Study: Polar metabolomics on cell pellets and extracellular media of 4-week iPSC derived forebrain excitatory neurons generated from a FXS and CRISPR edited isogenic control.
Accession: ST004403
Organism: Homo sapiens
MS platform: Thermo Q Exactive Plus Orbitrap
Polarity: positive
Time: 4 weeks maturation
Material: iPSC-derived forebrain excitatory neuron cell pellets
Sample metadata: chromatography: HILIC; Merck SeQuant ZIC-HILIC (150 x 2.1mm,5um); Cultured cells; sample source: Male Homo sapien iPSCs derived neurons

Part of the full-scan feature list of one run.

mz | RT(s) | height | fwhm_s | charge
208.133 | 47 | 2.2e4 | 15 | -
209.129 | 48 | 2.5e4 | 10 | -
222.149 | 48 | 2.4e4 | 10 | -
124.052 | 48 | 2.0e4 | 12 | -
156.175 | 50 | 2.5e4 | 19 | -
154.073 | 50 | 1.9e4 | 9 | -
377.229 | 51 | 2.6e4 | 13 | -
115.076 | 51 | 2.4e4 | 10 | -
256.059 | 52 | 2.7e4 | 20 | -
251.201 | 52 | 2.6e4 | 29 | -
75.064 | 54 | 5.4e4 | 13 | -
322.910 | 54 | 2.9e4 | 13 | -
123.117 | 54 | 2.5e4 | 10 | -
210.149 | 54 | 2.4e4 | 12 | -
147.085 | 57 | 2.2e4 | 20 | -
71.069 | 58 | 2.5e4 | 14 | -
311.269 | 60 | 2.9e4 | 26 | -
214.108 | 60 | 2.9e4 | 13 | -
99.075 | 61 | 5.8e4 | 59 | -
121.084 | 61 | 3.2e4 | 55 | -
194.093 | 61 | 3.1e4 | 51 | -
170.154 | 61 | 2.6e4 | 10 | -
194.129 | 63 | 2.6e4 | 14 | -
72.081 | 64 | 5.8e5 | 30 | -
149.082 | 64 | 2.2e5 | 71 | -
173.082 | 64 | 5.0e4 | 74 | -
172.146 | 64 | 3.8e4 | 28 | -
142.159 | 64 | 3.4e4 | 74 | -
179.082 | 64 | 3.4e4 | 39 | -
204.124 | 64 | 3.2e4 | 14 | -
146.926 | 64 | 2.9e4 | 12 | -
105.074 | 64 | 2.6e4 | 12 | -
134.071 | 66 | 1.3e5 | 65 | -
207.124 | 66 | 4.3e4 | 77 | -
185.129 | 66 | 3.5e4 | 45 | -
135.055 | 66 | 3.0e4 | 38 | -
104.107 | 67 | 7.9e5 | 22 | -
74.080 | 67 | 3.3e4 | 14 | -
97.992 | 67 | 2.8e4 | 39 | -
182.081 | 67 | 2.5e4 | 14 | -
237.196 | 68 | 7.4e5 | 54 | 1
136.087 | 68 | 3.7e5 | 69 | -
96.056 | 68 | 1.1e5 | 64 | -
193.109 | 68 | 8.2e4 | 62 | -
178.098 | 68 | 8.1e4 | 59 | -
176.082 | 68 | 3.9e4 | 59 | -
222.149 | 68 | 3.2e4 | 13 | -
209.103 | 68 | 3.1e4 | 20 | -
200.165 | 68 | 2.9e4 | 35 | -
253.191 | 68 | 2.9e4 | 9 | -
197.103 | 68 | 2.5e4 | 13 | -
239.212 | 68 | 2.4e4 | 20 | -
192.077 | 68 | 2.4e4 | 20 | -
211.144 | 68 | 2.4e4 | 13 | -
99.092 | 70 | 1.2e5 | 83 | -
182.118 | 70 | 3.3e4 | 17 | -
233.079 | 70 | 3.1e4 | 75 | -
146.060 | 70 | 2.9e4 | 67 | -
104.107 | 71 | 7.7e5 | 17 | -
124.112 | 71 | 3.4e4 | 41 | -
187.144 | 71 | 3.4e4 | 26 | -
170.129 | 71 | 3.1e4 | 26 | -
199.217 | 73 | 1.6e5 | 25 | -
182.190 | 73 | 7.6e4 | 48 | -
150.066 | 73 | 7.1e4 | 67 | -
142.098 | 73 | 6.4e4 | 59 | -
225.123 | 73 | 4.3e4 | 51 | -
225.196 | 73 | 3.9e4 | 49 | -
848.767 | 73 | 3.3e4 | 9 | -
232.119 | 73 | 3.3e4 | 32 | -
328.296 | 73 | 3.2e4 | 23 | -
121.101 | 73 | 3.2e4 | 10 | -
209.165 | 73 | 3.2e4 | 54 | -
200.093 | 73 | 2.7e4 | 32 | -
194.104 | 73 | 2.4e4 | 13 | -
210.197 | 74 | 4.8e4 | 65 | -
876.799 | 74 | 2.9e4 | 38 | -
201.160 | 74 | 2.8e4 | 16 | -
332.279 | 74 | 2.4e4 | 16 | -
126.075 | 74 | 2.3e4 | 7 | -
214.144 | 76 | 3.6e4 | 14 | -
108.045 | 76 | 3.3e4 | 43 | -
174.113 | 76 | 3.2e4 | 19 | -
106.066 | 76 | 3.0e4 | 14 | -
142.061 | 77 | 5.3e4 | 68 | -
105.034 | 77 | 4.3e4 | 7 | -
117.091 | 77 | 3.4e4 | 58 | -
772.272 | 77 | 3.1e4 | 16 | -
89.060 | 79 | 3.7e4 | 41 | -
169.109 | 79 | 3.1e4 | 17 | -
197.103 | 79 | 2.7e4 | 22 | -
206.154 | 79 | 2.6e4 | 10 | -
290.269 | 79 | 2.2e4 | 9 | -
177.077 | 80 | 4.3e4 | 68 | -
126.078 | 80 | 3.3e4 | 39 | -
173.165 | 80 | 3.0e4 | 45 | -
251.201 | 80 | 2.7e4 | 19 | -
339.312 | 81 | 1.3e5 | 49 | -
150.078 | 81 | 5.0e4 | 102 | -
154.061 | 81 | 3.6e4 | 91 | -
218.104 | 81 | 3.5e4 | 51 | -
143.118 | 81 | 3.5e4 | 91 | -
116.082 | 81 | 3.5e4 | 45 | -
208.133 | 81 | 3.1e4 | 51 | -
183.088 | 81 | 3.1e4 | 12 | -
194.154 | 81 | 3.0e4 | 26 | -
107.086 | 81 | 3.0e4 | 29 | -
204.124 | 81 | 2.9e4 | 19 | -
97.077 | 83 | 1.1e6 | 43 | 1
73.077 | 83 | 9.1e5 | 54 | -
112.087 | 83 | 8.3e5 | 42 | -
72.081 | 83 | 5.6e5 | 13 | -
124.087 | 83 | 5.5e5 | 64 | 1
85.077 | 83 | 2.2e5 | 74 | -
129.102 | 83 | 2.1e5 | 83 | -
154.098 | 83 | 1.8e5 | 74 | -
126.103 | 83 | 9.8e4 | 33 | -
139.098 | 83 | 8.0e4 | 58 | -
191.093 | 83 | 6.4e4 | 74 | -
220.119 | 83 | 3.5e4 | 72 | -
246.149 | 83 | 3.3e4 | 51 | -
179.118 | 83 | 3.2e4 | 22 | -
194.129 | 83 | 3.1e4 | 19 | -
201.123 | 83 | 3.0e4 | 19 | -
326.280 | 83 | 2.9e4 | 30 | -
256.059 | 83 | 2.9e4 | 16 | -
184.097 | 83 | 2.5e4 | 13 | -
187.144 | 83 | 2.5e4 | 26 | -
148.087 | 84 | 1.6e5 | 69 | -
87.056 | 84 | 1.3e5 | 62 | -
84.056 | 84 | 1.1e5 | 64 | -
153.077 | 84 | 9.3e4 | 61 | -
132.121 | 84 | 5.5e4 | 62 | -
111.075 | 84 | 4.4e4 | 54 | -
168.066 | 84 | 3.4e4 | 45 | -
156.113 | 84 | 3.2e4 | 30 | -
186.185 | 84 | 3.1e4 | 32 | -
126.075 | 84 | 3.0e4 | 26 | -
183.102 | 84 | 2.8e4 | 16 | -
201.113 | 84 | 2.4e4 | 13 | -
135.067 | 86 | 8.5e4 | 62 | -
155.093 | 86 | 4.7e4 | 46 | -
140.959 | 86 | 2.7e4 | 22 | -
129.139 | 86 | 2.5e4 | 6 | -
253.216 | 86 | 2.4e4 | 17 | -
184.108 | 87 | 4.7e4 | 78 | -
130.050 | 87 | 3.5e4 | 38 | -
279.102 | 87 | 2.7e4 | 9 | -
214.253 | 87 | 2.6e4 | 9 | -
96.064 | 89 | 3.6e4 | 64 | -
141.085 | 89 | 3.2e4 | 16 | -
198.149 | 89 | 3.0e4 | 52 | -
93.045 | 89 | 2.4e4 | 19 | -
209.103 | 90 | 2.3e4 | 10 | -
328.296 | 92 | 3.5e4 | 13 | -
186.149 | 92 | 3.2e4 | 39 | -
164.930 | 92 | 3.1e4 | 86 | -
125.038 | 92 | 2.8e4 | 25 | -
222.149 | 92 | 2.6e4 | 13 | -
266.915 | 92 | 2.5e4 | 7 | -
84.064 | 93 | 4.1e4 | 90 | -
94.046 | 93 | 4.0e4 | 70 | -
290.884 | 93 | 2.5e4 | 13 | -
180.077 | 93 | 2.4e4 | 19 | -
111.044 | 94 | 3.9e4 | 16 | -
254.175 | 94 | 2.8e4 | 19 | -
136.049 | 94 | 2.5e4 | 14 | -
234.918 | 96 | 8.2e4 | 97 | -
209.165 | 96 | 3.6e4 | 12 | -
876.799 | 96 | 3.6e4 | 14 | -
340.315 | 96 | 3.2e4 | 26 | -
174.113 | 96 | 2.8e4 | 17 | -
180.067 | 96 | 2.5e4 | 13 | -
212.128 | 97 | 2.8e4 | 15 | -
214.108 | 99 | 2.6e4 | 17 | -
106.053 | 100 | 1.2e5 | 75 | -
256.059 | 100 | 4.1e4 | 6 | -
192.077 | 100 | 2.7e4 | 25 | -
160.901 | 102 | 5.0e4 | 102 | -
296.052 | 102 | 4.8e4 | 30 | -
250.892 | 102 | 3.7e4 | 83 | -
146.926 | 102 | 3.1e4 | 23 | -
211.181 | 103 | 1.5e5 | 45 | -
185.201 | 103 | 8.4e4 | 23 | -
182.081 | 103 | 2.6e4 | 10 | -
167.090 | 103 | 2.6e4 | 17 | -
135.092 | 103 | 2.4e4 | 12 | -
95.024 | 105 | 3.7e4 | 75 | -
232.170 | 105 | 3.4e4 | 12 | -
133.097 | 105 | 3.1e4 | 12 | -
194.129 | 105 | 2.9e4 | 9 | -
137.107 | 105 | 2.9e4 | 12 | -
172.146 | 105 | 2.2e4 | 6 | -
135.055 | 106 | 2.9e4 | 12 | -
183.088 | 106 | 2.5e4 | 15 | -
150.128 | 106 | 2.4e4 | 12 | -
156.991 | 108 | 4.5e4 | 55 | -
195.088 | 108 | 4.1e4 | 59 | -
115.123 | 108 | 3.9e4 | 81 | -
328.296 | 108 | 3.5e4 | 7 | -
140.082 | 109 | 4.7e5 | 69 | -
113.071 | 109 | 2.9e5 | 87 | -
152.082 | 109 | 2.1e5 | 88 | -
100.051 | 109 | 1.9e5 | 80 | -
108.056 | 109 | 1.5e5 | 61 | -
179.093 | 109 | 1.2e5 | 69 | -
164.082 | 109 | 9.0e4 | 71 | -
161.082 | 109 | 6.8e4 | 58 | -
162.103 | 109 | 6.3e4 | 9 | -
428.275 | 109 | 4.6e4 | 65 | -
154.990 | 109 | 4.6e4 | 48 | -
139.062 | 109 | 4.3e4 | 59 | -
110.072 | 110 | 6.4e5 | 67 | -
99.056 | 110 | 4.5e5 | 74 | -
127.087 | 110 | 3.6e5 | 82 | -
101.071 | 110 | 3.4e5 | 64 | -
125.082 | 110 | 3.2e5 | 72 | -
137.082 | 110 | 2.8e5 | 82 | -
163.098 | 110 | 2.0e5 | 71 | -
138.066 | 110 | 1.9e5 | 83 | -
166.098 | 110 | 1.6e5 | 71 | -
175.098 | 110 | 1.4e5 | 71 | -
150.103 | 110 | 1.3e5 | 9 | -
138.103 | 110 | 1.3e5 | 22 | -
167.093 | 110 | 1.1e5 | 69 | -
267.174 | 110 | 1.1e5 | 9 | -
164.093 | 110 | 1.0e5 | 17 | -
85.040 | 110 | 1.0e5 | 69 | -
102.067 | 110 | 7.9e4 | 58 | -
176.093 | 110 | 7.1e4 | 62 | -
179.126 | 110 | 6.4e4 | 51 | -
339.289 | 112 | 5.7e5 | 10 | 1
520.355 | 112 | 4.9e5 | 7 | 1
337.274 | 112 | 3.3e5 | 11 | -
363.289 | 112 | 2.5e5 | 6 | -
361.274 | 112 | 2.4e5 | 7 | -
224.112 | 112 | 1.5e5 | 7 | -
145.097 | 112 | 1.1e5 | 64 | -
99.067 | 112 | 8.0e4 | 64 | -
165.077 | 112 | 7.6e4 | 52 | -
101.035 | 112 | 7.6e4 | 69 | -
165.114 | 112 | 6.7e4 | 74 | -
812.544 | 113 | 1.1e6 | 9 | 1
838.559 | 113 | 1.1e6 | 7 | 1
487.297 | 113 | 9.5e5 | 9 | 1
904.590 | 113 | 9.4e5 | 9 | 1
492.324 | 113 | 8.1e5 | 7 | 1
475.297 | 113 | 7.2e5 | 7 | 1
762.528 | 113 | 5.9e5 | 9 | -
625.519 | 113 | 5.1e5 | 9 | 1
888.571 | 113 | 4.1e5 | 7 | 1
887.564 | 113 | 3.5e5 | 7 | -
836.544 | 113 | 3.0e5 | 9 | 1
577.519 | 113 | 2.8e5 | 7 | 1
810.528 | 113 | 2.2e5 | 6 | -
886.557 | 113 | 1.8e5 | 7 | -
862.559 | 113 | 1.8e5 | 7 | 1
365.305 | 113 | 1.7e5 | 7 | -
864.573 | 113 | 1.4e5 | 7 | -
194.085 | 113 | 1.3e5 | 11 | -
885.549 | 113 | 1.2e5 | 6 | -
860.542 | 113 | 1.1e5 | 7 | -
790.561 | 115 | 7.5e5 | 9 | 1
814.559 | 115 | 6.9e5 | 9 | 1
788.545 | 115 | 6.2e5 | 9 | 1
629.551 | 115 | 6.1e5 | 9 | 1
801.552 | 115 | 3.7e5 | 9 | 1
219.174 | 115 | 3.6e5 | 11 | -
269.226 | 115 | 3.5e5 | 10 | -
902.575 | 115 | 2.8e5 | 7 | -
599.504 | 115 | 2.7e5 | 9 | -
601.519 | 115 | 2.4e5 | 6 | -
786.528 | 115 | 1.7e5 | 7 | -
876.559 | 115 | 1.7e5 | 7 | -
498.416 | 115 | 1.6e5 | 6 | -
603.536 | 115 | 1.4e5 | 6 | -
549.452 | 116 | 1.0e6 | 13 | 1
429.373 | 116 | 8.7e5 | 10 | -
778.574 | 116 | 8.1e5 | 26 | 1
794.568 | 116 | 7.7e5 | 26 | 1
493.389 | 116 | 6.7e5 | 11 | 1
73.717 | 116 | 6.3e5 | 9 | -
654.332 | 116 | 6.3e5 | 11 | 1
545.457 | 116 | 5.9e5 | 10 | 1
563.467 | 116 | 4.7e5 | 17 | 1
702.214 | 116 | 4.7e5 | 9 | 1
776.232 | 116 | 3.4e5 | 11 | 1
580.494 | 116 | 3.1e5 | 7 | -
637.305 | 116 | 2.8e5 | 7 | -
75.609 | 116 | 2.8e5 | 7 | -
850.251 | 116 | 2.8e5 | 7 | -
73.828 | 116 | 2.5e5 | 7 | -
924.269 | 116 | 2.2e5 | 6 | 1
852.250 | 116 | 2.0e5 | 6 | -
607.391 | 116 | 1.8e5 | 6 | -
647.460 | 116 | 1.6e5 | 6 | -
515.413 | 116 | 1.6e5 | 9 | -
777.562 | 116 | 1.5e5 | 7 | -
531.441 | 118 | 8.3e5 | 13 | 1
835.603 | 118 | 5.1e5 | 17 | -
740.522 | 118 | 4.4e5 | 24 | 1
466.175 | 118 | 3.4e5 | 7 | -
223.064 | 118 | 2.3e5 | 9 | -
727.546 | 118 | 1.9e5 | 6 | -
445.367 | 118 | 1.9e5 | 6 | -
447.347 | 118 | 1.8e5 | 6 | -
806.570 | 119 | 1.1e6 | 16 | 1
766.574 | 119 | 7.9e5 | 14 | -
774.599 | 119 | 7.6e5 | 27 | 1
431.179 | 119 | 6.9e5 | 10 | -
794.605 | 119 | 6.2e5 | 18 | -
442.316 | 119 | 5.0e5 | 9 | -
792.590 | 119 | 4.9e5 | 14 | -
628.195 | 119 | 4.9e5 | 10 | 1
832.584 | 119 | 4.4e5 | 10 | 1
86.952 | 119 | 4.4e5 | 17 | -
702.507 | 119 | 4.1e5 | 17 | -
371.101 | 119 | 3.9e5 | 9 | -
486.343 | 119 | 3.9e5 | 9 | -
87.176 | 119 | 2.8e5 | 7 | -
89.842 | 119 | 2.6e5 | 7 | -
793.558 | 119 | 2.6e5 | 9 | -
740.559 | 119 | 2.1e5 | 6 | -
84.285 | 120 | 1.2e6 | 13 | -
747.572 | 120 | 1.1e6 | 26 | -
84.620 | 120 | 1.0e6 | 23 | -
754.536 | 120 | 9.9e5 | 21 | -
746.605 | 120 | 9.4e5 | 20 | -
81.506 | 120 | 8.4e5 | 13 | -
386.196 | 120 | 7.4e5 | 11 | -
378.212 | 120 | 6.8e5 | 7 | -
716.558 | 120 | 6.7e5 | 24 | -
81.170 | 120 | 5.9e5 | 18 | -
84.508 | 120 | 5.7e5 | 9 | -
716.523 | 120 | 5.7e5 | 17 | -
718.573 | 120 | 5.6e5 | 28 | -
87.400 | 120 | 5.5e5 | 24 | -
81.393 | 120 | 4.9e5 | 11 | -
84.397 | 120 | 4.8e5 | 18 | -
760.513 | 120 | 3.3e5 | 10 | -
84.284 | 120 | 2.8e5 | 7 | -
90.066 | 120 | 2.7e5 | 7 | -
414.321 | 120 | 2.6e5 | 6 | -
87.511 | 120 | 2.5e5 | 7 | -
81.730 | 120 | 2.2e5 | 6 | -
427.305 | 122 | 1.0e6 | 11 | -
295.190 | 122 | 9.5e5 | 11 | -
834.600 | 122 | 8.8e5 | 17 | -
271.154 | 122 | 8.8e5 | 21 | -
421.317 | 122 | 7.6e5 | 13 | -
295.227 | 122 | 7.5e5 | 9 | -
341.174 | 122 | 7.1e5 | 9 | -
221.117 | 122 | 6.2e5 | 21 | -
344.243 | 122 | 5.9e5 | 13 | -
339.253 | 122 | 4.7e5 | 11 | -
359.164 | 122 | 4.6e5 | 9 | -
402.191 | 122 | 4.3e5 | 7 | -
702.542 | 122 | 4.2e5 | 11 | -
536.166 | 122 | 4.2e5 | 18 | -
311.222 | 122 | 4.1e5 | 7 | -
420.259 | 122 | 4.0e5 | 10 | -
720.586 | 122 | 3.9e5 | 16 | -
338.342 | 122 | 3.7e5 | 9 | -
472.363 | 122 | 3.1e5 | 16 | -
132.081 | 123 | 1.1e6 | 14 | -
772.584 | 123 | 1.1e6 | 21 | -
99.044 | 123 | 9.9e5 | 20 | -
744.589 | 123 | 9.3e5 | 26 | -
508.180 | 123 | 8.5e5 | 9 | -
838.629 | 123 | 8.0e5 | 27 | 1
95.050 | 123 | 7.0e5 | 17 | -
357.169 | 123 | 6.8e5 | 10 | -
311.185 | 123 | 6.6e5 | 18 | -
291.253 | 123 | 6.6e5 | 9 | -
719.542 | 123 | 6.5e5 | 23 | -
149.060 | 123 | 6.5e5 | 11 | -
325.201 | 123 | 6.2e5 | 11 | -
446.275 | 123 | 6.2e5 | 16 | -
159.117 | 123 | 6.2e5 | 6 | -
336.228 | 123 | 6.0e5 | 11 | -
362.217 | 123 | 5.8e5 | 16 | -
297.242 | 123 | 5.8e5 | 11 | -
81.618 | 123 | 5.6e5 | 13 | -
386.254 | 123 | 5.2e5 | 10 | -
279.159 | 123 | 5.1e5 | 28 | -
125.000 | 123 | 5.1e5 | 14 | -
558.319 | 123 | 5.0e5 | 6 | -
380.228 | 123 | 5.0e5 | 18 | -
135.117 | 123 | 4.9e5 | 27 | -
283.190 | 123 | 4.9e5 | 6 | -
308.279 | 123 | 4.6e5 | 6 | -
145.101 | 123 | 4.5e5 | 10 | -
191.107 | 123 | 4.4e5 | 6 | -
728.557 | 123 | 4.4e5 | 30 | -
384.310 | 123 | 4.3e5 | 6 | -
402.228 | 123 | 4.3e5 | 7 | -
415.174 | 123 | 4.1e5 | 10 | -
281.211 | 123 | 4.1e5 | 7 | -
382.168 | 123 | 4.0e5 | 7 | -
255.195 | 123 | 3.9e5 | 14 | -
